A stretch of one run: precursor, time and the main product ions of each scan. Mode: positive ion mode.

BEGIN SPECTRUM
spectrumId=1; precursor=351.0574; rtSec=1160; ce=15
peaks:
109.928=18
134.081=15
146.002=14
168.105=19
170.200=15
218.253=18
244.981=15
254.250=17
265.813=16
288.085=19
306.141=36
336.322=14
348.694=23
351.057=100
END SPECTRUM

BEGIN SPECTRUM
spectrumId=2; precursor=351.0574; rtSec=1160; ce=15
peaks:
92.077=37
93.860=29
140.072=26
168.100=25
168.105=54
198.896=29
202.975=30
264.170=30
306.140=31
307.686=46
322.718=32
336.323=89
338.361=28
351.059=100
END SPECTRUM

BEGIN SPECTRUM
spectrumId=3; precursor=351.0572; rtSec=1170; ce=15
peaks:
84.921=25
86.065=45
133.901=26
156.817=36
159.020=24
188.203=43
190.232=26
256.063=28
264.242=30
269.876=24
274.157=100
279.836=28
301.991=28
351.059=72
END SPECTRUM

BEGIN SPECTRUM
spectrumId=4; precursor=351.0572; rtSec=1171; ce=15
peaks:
70.035=41
86.063=38
96.091=41
101.016=45
112.076=68
147.919=58
168.103=47
187.915=40
195.107=44
306.136=69
324.222=78
334.336=33
336.321=58
351.056=100
END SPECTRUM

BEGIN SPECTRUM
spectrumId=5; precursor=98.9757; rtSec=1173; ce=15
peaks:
52.033=62
55.991=87
57.961=62
62.025=100
65.042=88
76.999=62
77.995=69
89.919=79
93.011=62
93.878=58
END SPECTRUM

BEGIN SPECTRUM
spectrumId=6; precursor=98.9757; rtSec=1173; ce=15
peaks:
51.506=100
57.354=50
59.867=50
70.842=60
74.716=60
83.377=60
END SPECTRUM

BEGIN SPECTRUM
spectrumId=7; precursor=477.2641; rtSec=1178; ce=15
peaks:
167.886=14
175.225=17
179.041=15
192.979=21
207.031=31
210.074=15
250.181=15
281.050=20
294.171=36
295.181=15
336.822=14
357.834=14
432.203=55
477.262=100
END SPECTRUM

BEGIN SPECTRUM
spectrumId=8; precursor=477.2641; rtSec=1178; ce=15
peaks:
191.106=12
207.033=18
281.053=22
294.173=17
382.337=11
401.878=11
409.230=11
412.954=13
414.186=10
415.210=11
432.203=56
434.191=11
434.203=11
477.262=100
END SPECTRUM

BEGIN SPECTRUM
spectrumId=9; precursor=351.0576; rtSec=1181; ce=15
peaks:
94.973=41
117.140=49
126.875=64
148.031=58
168.099=100
169.969=48
206.021=55
208.125=49
220.830=49
248.993=66
265.046=55
293.185=78
306.138=92
351.059=70
END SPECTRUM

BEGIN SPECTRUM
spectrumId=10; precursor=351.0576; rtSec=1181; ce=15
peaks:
87.102=10
112.079=11
113.915=10
137.096=13
161.119=17
168.104=27
199.911=13
272.881=22
306.141=32
306.186=11
334.304=12
334.326=11
343.018=25
351.059=100
END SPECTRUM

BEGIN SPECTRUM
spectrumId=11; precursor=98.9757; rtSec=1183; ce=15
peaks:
50.053=83
59.990=70
62.982=66
64.061=100
69.041=83
80.037=54
83.936=46
87.089=49
END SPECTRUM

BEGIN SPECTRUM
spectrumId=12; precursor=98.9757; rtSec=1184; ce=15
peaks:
50.964=58
52.049=88
52.314=100
57.529=91
67.120=58
75.575=81
77.017=56
END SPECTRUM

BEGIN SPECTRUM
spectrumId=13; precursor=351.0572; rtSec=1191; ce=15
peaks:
77.111=28
79.048=23
84.978=32
87.914=21
204.141=35
217.037=23
247.046=23
289.873=25
289.920=21
306.136=55
319.878=23
328.289=25
336.327=34
351.058=100
END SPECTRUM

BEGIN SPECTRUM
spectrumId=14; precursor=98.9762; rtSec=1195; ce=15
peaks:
52.979=84
60.950=40
60.998=58
73.879=88
76.015=49
81.018=44
89.860=33
95.012=37
96.135=100
END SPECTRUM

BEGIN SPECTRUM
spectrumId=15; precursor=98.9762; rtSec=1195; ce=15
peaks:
93.620=100
END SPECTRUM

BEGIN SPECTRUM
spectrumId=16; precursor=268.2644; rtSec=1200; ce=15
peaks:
70.061=100
72.913=39
73.086=42
76.906=67
124.003=51
140.022=44
147.125=51
149.944=86
159.130=62
184.014=41
189.221=42
192.999=82
194.979=38
268.263=40
END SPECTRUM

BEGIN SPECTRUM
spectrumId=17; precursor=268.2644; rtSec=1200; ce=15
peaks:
66.990=10
80.978=9
147.959=15
156.125=21
162.043=15
190.070=9
193.016=10
227.079=17
232.797=14
242.754=10
268.267=100
END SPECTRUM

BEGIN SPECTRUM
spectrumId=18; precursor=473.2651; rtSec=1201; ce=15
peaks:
53.989=36
98.865=29
115.025=25
123.020=40
126.122=46
131.903=39
156.067=26
273.843=39
276.159=35
293.185=35
316.327=24
376.847=39
432.207=100
453.495=32
END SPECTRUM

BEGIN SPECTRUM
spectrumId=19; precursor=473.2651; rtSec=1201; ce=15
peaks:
135.899=72
165.109=51
168.069=46
196.171=61
212.003=90
328.965=46
413.959=100
428.259=53
428.764=58
432.209=80
450.803=57
451.296=75
454.230=54
462.198=49
END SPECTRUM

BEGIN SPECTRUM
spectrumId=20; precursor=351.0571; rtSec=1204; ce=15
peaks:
68.880=25
91.055=19
168.100=27
172.045=19
188.038=18
248.304=17
265.986=19
305.189=37
306.138=19
307.164=22
318.226=24
334.181=23
336.333=32
351.059=100
END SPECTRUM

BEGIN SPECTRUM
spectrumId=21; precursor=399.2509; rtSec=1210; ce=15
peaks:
97.024=82
108.026=51
140.894=53
146.020=57
148.946=68
160.071=72
215.789=54
296.236=69
299.106=56
326.774=57
336.298=100
379.205=60
384.714=62
388.222=53
END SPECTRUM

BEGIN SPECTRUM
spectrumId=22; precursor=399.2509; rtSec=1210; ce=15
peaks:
83.086=48
98.984=94
117.156=49
199.077=32
200.078=42
213.770=33
239.955=39
296.301=29
325.994=51
326.965=36
329.697=77
331.320=64
336.698=100
358.831=33
END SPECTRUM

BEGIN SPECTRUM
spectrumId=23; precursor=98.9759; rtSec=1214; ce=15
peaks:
54.059=49
55.919=60
60.909=38
60.969=51
63.042=33
70.919=58
70.961=62
74.034=43
82.913=33
89.990=42
95.101=67
97.075=100
END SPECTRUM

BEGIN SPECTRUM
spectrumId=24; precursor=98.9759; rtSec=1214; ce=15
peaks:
51.154=51
56.830=100
58.109=62
62.563=40
73.700=54
74.476=62
83.850=38
86.160=51
92.758=65
END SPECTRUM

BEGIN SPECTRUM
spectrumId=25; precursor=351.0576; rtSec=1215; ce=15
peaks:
67.991=74
148.810=42
163.060=44
168.105=94
170.894=47
179.118=62
183.143=42
200.084=44
232.124=41
306.136=61
336.329=89
337.331=57
341.740=52
351.058=100
END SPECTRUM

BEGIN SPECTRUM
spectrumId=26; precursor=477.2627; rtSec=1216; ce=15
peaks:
109.103=15
145.104=22
194.154=15
207.032=52
209.021=23
212.118=18
248.164=16
281.052=41
294.182=16
386.209=15
423.267=33
432.209=99
463.468=16
477.267=100
END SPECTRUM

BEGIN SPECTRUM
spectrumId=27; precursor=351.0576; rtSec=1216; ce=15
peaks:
70.009=30
140.072=20
166.029=19
168.103=35
219.796=56
266.997=40
307.307=19
308.135=53
308.331=26
326.812=34
327.364=23
336.324=100
351.054=54
351.061=28
END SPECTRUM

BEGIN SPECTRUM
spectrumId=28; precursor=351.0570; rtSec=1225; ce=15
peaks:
77.941=12
94.014=10
112.992=16
139.966=15
177.849=21
230.152=17
233.739=11
306.135=20
308.328=11
308.339=13
311.276=18
336.312=17
336.331=20
351.056=100
END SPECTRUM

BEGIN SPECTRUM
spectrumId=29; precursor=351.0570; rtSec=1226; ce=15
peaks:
83.049=18
112.075=28
188.036=29
188.238=18
248.990=21
283.261=17
296.922=18
297.136=17
306.136=100
336.323=31
337.336=23
338.341=20
339.186=16
351.055=71
END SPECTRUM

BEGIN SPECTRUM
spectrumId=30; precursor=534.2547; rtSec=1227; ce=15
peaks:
61.999=44
69.032=100
70.037=73
133.037=47
155.070=94
193.111=54
229.051=44
271.846=42
326.723=57
459.013=50
461.273=57
486.043=54
506.361=70
525.357=52
END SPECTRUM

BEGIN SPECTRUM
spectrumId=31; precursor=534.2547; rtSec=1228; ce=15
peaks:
69.035=100
155.070=34
166.088=23
225.154=20
241.109=26
298.147=30
314.994=19
372.942=20
407.772=18
414.482=21
459.294=20
494.023=30
505.324=20
511.332=19
END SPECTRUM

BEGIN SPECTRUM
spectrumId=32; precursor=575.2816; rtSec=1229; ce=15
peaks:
55.039=69
66.012=78
68.933=52
108.888=56
174.174=100
200.930=78
288.033=56
289.145=55
323.681=52
328.349=66
329.073=67
341.075=49
396.768=55
568.212=100
END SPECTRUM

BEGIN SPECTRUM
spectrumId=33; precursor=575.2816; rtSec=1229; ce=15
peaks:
84.951=26
264.895=19
306.220=19
308.353=37
311.126=35
342.732=28
392.680=31
462.250=36
481.870=100
484.864=19
495.782=31
505.868=25
507.668=22
553.236=31
END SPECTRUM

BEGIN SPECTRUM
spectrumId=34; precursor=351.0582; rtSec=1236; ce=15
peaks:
58.991=45
63.001=77
104.976=53
168.103=52
186.112=45
201.857=49
250.965=48
253.730=52
263.174=49
283.879=100
306.140=79
332.735=56
336.328=47
345.916=47
END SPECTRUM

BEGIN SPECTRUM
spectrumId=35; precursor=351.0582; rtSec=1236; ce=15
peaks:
78.987=100
106.045=41
130.942=63
132.100=52
161.026=54
170.153=52
236.044=67
288.245=57
306.121=80
306.140=63
307.166=61
308.143=74
308.334=55
351.053=96
END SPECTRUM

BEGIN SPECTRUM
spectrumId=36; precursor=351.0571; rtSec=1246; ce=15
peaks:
75.953=45
76.096=34
117.147=32
121.123=100
154.070=45
177.852=45
204.164=31
218.850=55
262.938=47
281.830=51
306.133=41
335.897=45
349.157=60
351.061=50
END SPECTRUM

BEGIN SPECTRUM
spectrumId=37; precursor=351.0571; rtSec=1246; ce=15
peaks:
84.082=73
86.057=100
123.954=51
140.102=59
168.100=41
169.910=41
181.101=75
219.047=88
307.164=75
310.348=43
313.256=47
329.828=41
333.290=65
335.297=75
END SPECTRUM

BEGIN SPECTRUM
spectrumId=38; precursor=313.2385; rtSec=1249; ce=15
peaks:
59.068=42
63.942=48
69.945=43
82.042=47
83.941=42
85.027=67
88.943=45
228.967=100
248.991=53
250.987=61
262.789=55
281.044=45
281.050=86
282.053=46
END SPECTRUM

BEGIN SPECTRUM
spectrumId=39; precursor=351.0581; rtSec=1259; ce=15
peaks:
52.988=44
67.899=54
81.081=100
103.932=69
135.095=44
149.107=60
154.153=69
188.779=48
217.214=43
217.274=46
248.991=49
306.143=57
307.140=57
322.960=54
END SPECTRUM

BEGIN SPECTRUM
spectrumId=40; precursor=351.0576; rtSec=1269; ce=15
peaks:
68.964=26
70.891=39
95.047=35
108.953=28
174.799=28
175.139=30
218.837=26
250.973=22
253.180=23
273.767=24
282.051=22
302.814=25
342.939=24
351.058=100
END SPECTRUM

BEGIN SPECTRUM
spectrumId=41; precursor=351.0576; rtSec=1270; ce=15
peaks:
84.080=9
106.988=14
119.072=14
135.148=9
156.067=14
168.104=15
189.194=12
232.295=13
292.270=9
309.953=9
336.222=14
338.339=23
349.308=14
351.056=100
END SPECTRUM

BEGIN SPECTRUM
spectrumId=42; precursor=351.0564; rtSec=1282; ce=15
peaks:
124.078=83
140.073=51
180.215=43
184.814=29
186.116=30
217.121=36
293.216=27
295.723=48
306.135=49
308.327=100
328.694=68
336.330=95
337.328=33
340.096=35
END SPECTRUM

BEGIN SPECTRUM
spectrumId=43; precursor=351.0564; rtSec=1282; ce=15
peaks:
81.072=17
98.062=14
140.074=15
146.178=18
151.025=52
179.090=29
206.117=22
248.986=23
306.137=48
307.140=100
308.334=32
336.318=18
336.332=47
351.054=100
END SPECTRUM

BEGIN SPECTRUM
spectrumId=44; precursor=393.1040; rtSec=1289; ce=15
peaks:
60.980=18
149.024=16
162.093=22
223.192=33
235.134=15
235.238=19
292.785=16
310.707=18
319.321=19
351.056=100
351.291=16
354.054=17
370.089=17
373.727=16
END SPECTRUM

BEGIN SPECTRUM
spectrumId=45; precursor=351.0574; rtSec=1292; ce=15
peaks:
86.914=57
112.076=64
122.113=44
182.868=61
206.884=75
206.937=47
293.740=49
326.856=49
335.316=52
336.327=100
337.382=42
340.412=50
345.012=44
351.060=43
END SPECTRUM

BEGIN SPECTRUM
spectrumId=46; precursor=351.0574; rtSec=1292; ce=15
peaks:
144.015=32
149.078=51
218.191=32
264.178=30
282.048=43
291.074=30
306.123=20
306.142=17
325.363=19
336.329=30
338.338=57
342.924=29
346.380=30
351.060=100
END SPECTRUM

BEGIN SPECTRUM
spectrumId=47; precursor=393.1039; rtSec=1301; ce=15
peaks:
90.043=19
142.178=14
164.189=20
196.135=14
201.109=19
213.034=33
220.155=19
290.140=14
334.122=19
345.210=20
351.057=100
352.054=16
353.051=15
353.059=43
END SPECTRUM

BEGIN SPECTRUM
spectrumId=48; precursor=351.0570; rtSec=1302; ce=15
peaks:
85.935=28
99.852=28
107.855=30
114.971=20
125.139=18
166.973=27
260.329=20
272.012=19
277.897=22
306.137=25
336.325=31
337.329=28
337.907=42
351.060=100
END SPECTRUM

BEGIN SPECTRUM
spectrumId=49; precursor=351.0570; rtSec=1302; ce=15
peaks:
86.062=14
112.074=5
140.108=12
151.906=6
194.827=5
240.132=6
281.289=11
305.032=6
306.129=8
308.113=6
334.293=5
336.324=6
348.760=9
351.059=100
END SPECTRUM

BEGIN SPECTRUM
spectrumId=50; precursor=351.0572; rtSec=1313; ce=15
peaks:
57.963=26
67.916=47
85.998=33
124.022=36
132.048=34
144.886=20
186.112=24
213.954=28
225.227=22
249.031=38
306.137=24
345.372=22
348.841=24
351.058=100
END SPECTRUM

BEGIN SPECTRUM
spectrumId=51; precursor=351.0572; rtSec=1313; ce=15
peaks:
87.912=31
183.084=49
213.162=34
219.147=41
257.201=55
260.173=28
269.095=38
281.055=42
286.193=36
290.827=57
293.186=34
331.020=31
338.775=36
351.061=100
END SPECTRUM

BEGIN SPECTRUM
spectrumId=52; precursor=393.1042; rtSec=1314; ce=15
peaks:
95.049=39
112.851=41
133.135=25
149.063=25
164.079=28
224.874=27
267.178=23
282.173=24
320.335=33
340.916=23
351.053=100
351.061=84
352.056=74
373.742=31
END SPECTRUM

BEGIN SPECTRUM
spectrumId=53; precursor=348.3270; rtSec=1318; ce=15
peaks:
61.955=12
91.053=10
112.076=20
169.190=11
186.119=12
221.949=12
223.073=10
228.086=9
242.809=11
256.261=35
257.272=13
303.703=24
311.054=13
348.327=100
END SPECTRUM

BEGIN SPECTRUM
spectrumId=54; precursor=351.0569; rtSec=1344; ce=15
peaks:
69.054=49
78.894=41
85.907=45
91.115=60
96.047=44
150.054=76
153.851=100
165.987=49
192.982=41
197.081=42
243.308=54
271.051=42
345.348=40
351.055=53
END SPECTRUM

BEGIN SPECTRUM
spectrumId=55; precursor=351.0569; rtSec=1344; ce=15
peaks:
101.062=41
160.075=52
171.114=37
184.861=34
188.777=34
206.918=49
251.006=45
252.228=41
276.931=39
308.141=56
330.940=43
336.329=100
340.697=37
351.059=92
END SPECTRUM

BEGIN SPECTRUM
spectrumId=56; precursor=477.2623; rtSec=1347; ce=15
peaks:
121.100=20
149.060=19
163.116=26
171.113=19
207.033=26
223.066=36
294.172=44
313.248=27
414.194=20
426.274=23
432.206=92
433.209=58
477.257=82
477.265=100
END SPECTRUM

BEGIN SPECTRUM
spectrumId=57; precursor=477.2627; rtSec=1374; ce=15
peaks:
111.078=17
119.086=17
131.136=16
151.052=21
168.064=17
191.111=30
294.171=31
294.788=21
327.753=15
339.227=19
423.498=18
432.205=71
433.208=18
477.259=100
END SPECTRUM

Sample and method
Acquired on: Waters SYNAPT G2-S
